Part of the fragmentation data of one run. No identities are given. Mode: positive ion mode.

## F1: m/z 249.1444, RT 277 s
121.070 65
124.112 100
133.103 96
148.089 68
153.126 65
164.161 68
173.147 67
175.067 65
179.003 90
183.063 87
189.044 64
200.082 99
203.136 68
231.163 64

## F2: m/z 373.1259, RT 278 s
155.105 11
162.069 14
167.073 11
200.193 14
250.050 12
312.099 19
315.093 15
327.048 15
328.254 15
337.142 11
343.081 15
344.088 19
371.248 29
373.126 100

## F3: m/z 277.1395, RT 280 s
109.083 37
138.075 30
167.073 31
169.106 38
173.048 37
175.109 30
176.079 41
179.096 30
182.066 31
201.045 58
222.108 30
234.105 30
261.073 36
277.143 100

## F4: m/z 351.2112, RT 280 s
109.058 34
117.068 34
121.063 37
123.044 40
125.090 41
197.112 33
227.116 39
279.126 33
321.291 34
331.262 37
341.158 40
349.152 51
349.202 73
351.214 100

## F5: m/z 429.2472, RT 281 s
145.104 30
168.099 32
168.796 32
209.116 34
215.067 30
236.092 34
251.082 34
348.210 34
391.243 42
401.084 71
407.178 39
409.262 51
427.267 48
429.244 100

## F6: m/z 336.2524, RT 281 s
95.084 39
101.059 47
125.093 37
165.097 55
183.138 37
239.079 39
247.038 40
257.185 42
276.169 37
282.201 44
290.202 100
299.173 40
303.195 51
325.119 46

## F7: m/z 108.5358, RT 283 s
97.029 100
97.857 45
98.951 30
99.078 64
100.034 61

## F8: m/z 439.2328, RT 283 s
95.087 14
190.109 15
229.143 20
231.167 14
238.115 14
250.216 14
336.143 15
345.249 14
373.163 14
383.890 15
421.261 16
437.197 15
437.247 18
439.228 100

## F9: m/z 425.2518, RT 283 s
117.075 84
127.081 88
145.068 83
176.065 86
183.103 99
208.144 81
232.086 86
240.241 88
245.114 86
267.156 79
293.169 92
303.185 83
325.265 87
415.706 100

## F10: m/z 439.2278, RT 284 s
93.075 17
125.093 15
131.072 19
194.079 13
211.094 23
245.064 13
289.139 17
373.262 13
379.138 13
386.207 14
396.225 14
437.224 14
437.258 28
439.226 100

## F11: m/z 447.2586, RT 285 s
105.074 45
106.085 42
140.150 52
189.110 42
245.139 70
270.150 52
343.729 52
362.218 45
370.253 43
409.282 55
413.222 42
429.255 100
430.242 57
445.264 68

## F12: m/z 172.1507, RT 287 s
100.078 23
101.081 11
104.068 11
114.092 20
114.110 13
128.105 30
129.106 21
130.061 11
136.099 13
140.103 11
141.119 11
142.120 25
170.156 14
172.150 100

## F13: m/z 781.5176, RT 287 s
179.096 10
217.077 9
240.227 17
241.066 10
242.151 11
259.143 11
262.219 14
263.209 10
299.163 9
307.272 17
308.288 9
343.287 14
365.279 100
366.278 26

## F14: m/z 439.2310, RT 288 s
99.086 15
175.115 15
185.018 14
191.130 22
209.124 15
209.147 16
210.145 14
211.093 23
251.142 14
257.090 13
313.176 14
318.281 30
380.141 15
439.228 100

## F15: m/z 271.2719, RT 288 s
99.009 24
109.106 22
114.094 25
133.102 31
137.145 27
156.896 35
179.101 25
189.094 26
225.112 36
240.231 100
241.230 24
250.116 26
253.187 29
271.272 68

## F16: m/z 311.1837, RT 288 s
167.099 43
194.107 45
199.158 50
229.155 45
230.077 43
258.034 46
268.122 46
275.196 57
277.215 44
291.164 42
293.067 44
294.212 63
309.196 74
311.180 100

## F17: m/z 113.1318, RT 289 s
97.037 76
101.029 76
103.020 100
103.843 15

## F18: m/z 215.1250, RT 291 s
105.054 100
132.027 33
135.085 30
156.082 21
174.996 16
175.817 28
176.184 17
179.146 35
185.077 36
194.093 25
202.118 41
204.057 13
211.062 16
215.122 27

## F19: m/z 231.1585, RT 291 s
97.099 21
98.065 16
121.105 18
131.088 27
139.110 26
149.096 30
161.059 23
169.160 20
185.121 17
195.116 26
195.133 21
218.094 17
228.172 21
231.155 100

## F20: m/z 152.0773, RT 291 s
97.991 66
99.034 85
108.033 81
109.046 28
117.049 78
124.085 81
129.059 82
132.071 63
141.062 100

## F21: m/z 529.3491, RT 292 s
84.094 41
133.064 35
202.120 35
223.125 36
245.061 44
263.087 41
315.152 38
367.652 40
400.220 42
400.407 36
493.229 35
508.009 36
518.221 40
529.352 100

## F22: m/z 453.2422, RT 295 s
104.068 23
120.103 22
137.130 25
144.072 23
164.100 22
197.095 21
227.122 35
227.143 24
228.133 23
254.095 21
275.060 21
359.149 23
426.171 28
453.246 100

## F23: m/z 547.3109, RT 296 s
111.048 55
189.104 82
199.127 63
267.098 58
269.126 57
327.240 63
387.208 100
391.723 59
397.219 58
401.211 86
511.296 67
529.290 58
545.303 62
545.356 81

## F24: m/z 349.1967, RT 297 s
109.115 27
119.084 26
142.864 35
149.085 31
151.113 34
171.134 26
181.123 25
207.059 27
209.129 26
259.165 27
307.189 28
320.123 28
333.242 27
349.193 100

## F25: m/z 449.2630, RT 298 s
122.040 30
141.128 29
145.114 32
164.878 27
171.121 30
189.102 28
197.794 30
281.260 32
298.039 31
305.060 32
345.135 29
351.214 32
403.264 30
449.266 100

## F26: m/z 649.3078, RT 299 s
155.069 23
156.082 13
173.078 15
177.110 15
193.130 14
217.103 13
219.114 12
247.109 12
268.161 13
294.234 28
335.210 16
337.103 16
466.675 12
649.308 100

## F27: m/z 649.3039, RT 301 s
123.044 40
124.076 35
174.106 40
219.208 35
280.259 61
286.831 36
296.161 36
316.284 100
317.279 54
328.146 38
337.095 46
337.229 49
387.235 40
590.389 46

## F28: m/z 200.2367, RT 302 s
95.053 14
102.088 9
141.090 7
161.129 13
168.948 9
173.988 11
181.217 13
181.873 9
182.971 11
184.102 5
200.234 100

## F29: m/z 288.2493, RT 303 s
83.085 27
88.074 29
106.086 25
119.049 21
141.090 23
147.123 32
227.203 31
235.204 31
241.155 29
253.215 23
265.077 21
269.126 27
271.229 21
288.252 100

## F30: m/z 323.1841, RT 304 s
123.115 84
138.000 90
151.050 80
159.117 89
195.099 94
239.122 100
250.930 81
253.079 76
257.150 89
265.223 88
294.692 77
307.244 81
316.159 77
323.180 89

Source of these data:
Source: Homo sapiens
Acquired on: maXis
Preparation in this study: Moist swabs (50% ethanol) extracted in ethanol-water 1:1; reverse phase C18 LC, positive electrospray on a maXis Impact HD QTOF; amitriptyline as internal standard.
This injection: clinical group: healthy; material: skin swab, thumb; extract: ethanol-water (1:1); method: C18 reverse phase, ESI positive, maXis Impact HD
Study: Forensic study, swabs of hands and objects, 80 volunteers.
